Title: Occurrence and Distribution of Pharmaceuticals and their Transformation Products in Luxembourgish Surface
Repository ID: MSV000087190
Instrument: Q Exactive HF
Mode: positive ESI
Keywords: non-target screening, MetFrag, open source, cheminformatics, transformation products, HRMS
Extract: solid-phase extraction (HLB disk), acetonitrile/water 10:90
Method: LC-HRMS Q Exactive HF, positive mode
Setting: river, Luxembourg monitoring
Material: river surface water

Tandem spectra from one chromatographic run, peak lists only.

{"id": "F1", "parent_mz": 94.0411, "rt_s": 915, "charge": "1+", "peak_mz": [53.0387, 65.0385, 66.0463, 92.0574, 94.0411], "abundance": [0.02, 0.02, 0.13, 0.03, 1.00]}

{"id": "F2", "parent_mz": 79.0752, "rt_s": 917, "peak_mz": [61.0107, 62.0185, 62.9899, 63.9977], "abundance": [0.35, 0.08, 0.03, 1.00]}

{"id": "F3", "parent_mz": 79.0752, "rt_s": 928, "peak_mz": [61.0106, 62.0184, 62.9899, 63.9977], "abundance": [0.35, 0.08, 0.03, 1.00]}

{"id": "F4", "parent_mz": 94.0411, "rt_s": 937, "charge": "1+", "peak_mz": [53.0387, 65.0385, 66.0463, 92.0574, 94.0412], "abundance": [0.01, 0.02, 0.13, 0.03, 1.00]}

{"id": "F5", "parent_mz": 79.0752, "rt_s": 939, "peak_mz": [61.0107, 62.0185, 62.9899, 63.9977], "abundance": [0.35, 0.08, 0.04, 1.00]}

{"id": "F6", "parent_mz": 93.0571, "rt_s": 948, "peak_mz": [53.0387, 66.0463, 77.0383, 91.0540, 93.0571], "abundance": [0.02, 0.04, 0.01, 0.11, 1.00]}

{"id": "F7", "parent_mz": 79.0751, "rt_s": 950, "peak_mz": [61.0106, 62.0184, 62.9899, 63.9977], "abundance": [0.35, 0.07, 0.04, 1.00]}

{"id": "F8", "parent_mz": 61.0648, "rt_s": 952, "peak_mz": [61.0106, 61.0397, 61.0477, 61.0648, 61.0869], "abundance": [0.01, 0.42, 0.20, 1.00, 0.01]}

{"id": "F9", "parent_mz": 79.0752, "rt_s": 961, "peak_mz": [61.0107, 62.0185, 62.9899, 63.9977], "abundance": [0.36, 0.07, 0.04, 1.00]}

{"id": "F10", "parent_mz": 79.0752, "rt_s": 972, "peak_mz": [61.0106, 62.0185, 62.9899, 63.9977], "abundance": [0.37, 0.08, 0.03, 1.00]}

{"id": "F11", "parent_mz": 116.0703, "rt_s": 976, "peak_mz": [56.0495, 57.0698, 60.0444, 70.0650, 71.0490, 72.0442, 72.0806, 74.0599, 74.0962, 84.0442, 88.0755, 98.0962, 99.0440, 116.0703], "abundance": [0.45, 0.04, 0.21, 0.14, 0.26, 0.03, 0.08, 0.05, 0.20, 1.00, 0.57, 0.03, 0.11, 0.61]}

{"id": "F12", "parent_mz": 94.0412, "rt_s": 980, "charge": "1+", "peak_mz": [53.0387, 65.0385, 66.0464, 92.0574, 94.0412], "abundance": [0.02, 0.02, 0.13, 0.02, 1.00]}

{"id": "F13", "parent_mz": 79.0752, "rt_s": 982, "peak_mz": [61.0107, 62.0185, 62.9899, 63.9977], "abundance": [0.34, 0.08, 0.04, 1.00]}

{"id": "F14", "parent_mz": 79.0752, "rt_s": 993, "peak_mz": [61.0106, 62.0185, 62.9898, 63.9977], "abundance": [0.37, 0.08, 0.04, 1.00]}

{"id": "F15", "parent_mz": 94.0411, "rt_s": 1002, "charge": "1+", "peak_mz": [53.0387, 65.0385, 66.0463, 92.0574, 94.0412], "abundance": [0.02, 0.01, 0.13, 0.01, 1.00]}

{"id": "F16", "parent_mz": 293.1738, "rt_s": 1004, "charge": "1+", "peak_mz": [81.0698, 95.0854, 121.1010, 187.1478, 215.1421, 229.1581, 233.1529, 247.1685, 257.1527, 261.1471, 275.1081, 275.1630, 275.1993, 293.1721], "abundance": [0.06, 0.06, 0.06, 0.06, 0.07, 0.11, 0.09, 0.16, 0.14, 0.06, 0.13, 0.23, 0.09, 1.00]}

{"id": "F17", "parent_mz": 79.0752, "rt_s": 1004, "peak_mz": [61.0106, 62.0184, 62.9898, 63.9977], "abundance": [0.38, 0.07, 0.04, 1.00]}

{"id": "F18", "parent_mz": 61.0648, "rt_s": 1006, "peak_mz": [61.0397, 61.0648], "abundance": [0.29, 1.00]}

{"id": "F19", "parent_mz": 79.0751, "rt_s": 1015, "peak_mz": [61.0106, 62.0184, 62.9899, 63.9977], "abundance": [0.32, 0.08, 0.04, 1.00]}

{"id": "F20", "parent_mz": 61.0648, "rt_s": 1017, "peak_mz": [61.0397, 61.0648], "abundance": [0.34, 1.00]}

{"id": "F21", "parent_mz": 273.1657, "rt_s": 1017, "peak_mz": [81.0697, 95.0853, 107.0853, 157.1008, 163.1476, 173.1320, 185.1319, 213.1268, 213.1629, 227.1424, 227.1783, 255.1371, 255.1719, 273.1658], "abundance": [0.04, 0.04, 0.04, 0.04, 0.06, 0.05, 0.04, 0.07, 0.05, 0.12, 0.04, 1.00, 0.07, 0.91]}

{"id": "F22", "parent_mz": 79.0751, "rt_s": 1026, "peak_mz": [61.0106, 62.0185, 62.9899, 63.9977], "abundance": [0.38, 0.08, 0.03, 1.00]}

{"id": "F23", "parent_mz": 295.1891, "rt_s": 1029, "peak_mz": [95.0854, 109.1010, 217.1580, 231.1738, 235.1116, 235.1681, 249.1268, 249.1843, 259.1682, 263.1624, 277.0866, 277.1218, 277.1783, 295.1873], "abundance": [0.26, 0.28, 0.28, 0.27, 0.28, 0.28, 0.30, 0.42, 0.42, 0.25, 0.26, 0.50, 0.53, 1.00]}

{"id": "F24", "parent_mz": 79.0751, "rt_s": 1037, "peak_mz": [61.0106, 62.0184, 62.9899, 63.9977], "abundance": [0.37, 0.09, 0.03, 1.00]}

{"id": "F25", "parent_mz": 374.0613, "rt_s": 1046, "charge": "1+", "peak_mz": [69.9316, 74.0963, 91.0572, 98.9840, 121.1009, 123.1167, 149.0232, 174.9924, 208.0315, 314.2194, 339.1971, 356.1900, 356.2246, 356.2608], "abundance": [0.40, 0.40, 0.40, 1.00, 0.53, 0.41, 0.42, 0.51, 0.43, 0.38, 0.48, 0.54, 1.00, 0.40]}

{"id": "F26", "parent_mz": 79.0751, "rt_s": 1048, "peak_mz": [61.0106, 62.0184, 62.9899, 63.9977], "abundance": [0.33, 0.08, 0.04, 1.00]}

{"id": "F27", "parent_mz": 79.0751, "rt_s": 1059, "peak_mz": [61.0106, 62.0184, 62.9899, 63.9977], "abundance": [0.33, 0.08, 0.03, 1.00]}

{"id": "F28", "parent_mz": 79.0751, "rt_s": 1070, "peak_mz": [61.0106, 62.0185, 62.9898, 63.9977], "abundance": [0.36, 0.08, 0.04, 1.00]}

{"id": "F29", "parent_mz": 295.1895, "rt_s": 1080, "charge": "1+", "peak_mz": [85.0283, 95.0855, 109.1010, 119.0853, 121.1010, 221.1170, 235.1114, 249.1270, 249.1849, 259.1676, 277.1220, 277.1603, 277.1779, 295.1875], "abundance": [0.15, 0.15, 0.16, 0.12, 0.12, 0.13, 0.12, 0.14, 0.12, 0.12, 0.22, 0.17, 0.20, 1.00]}

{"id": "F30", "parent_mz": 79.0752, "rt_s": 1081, "peak_mz": [61.0106, 62.0185, 62.9899, 63.9977], "abundance": [0.34, 0.07, 0.03, 1.00]}
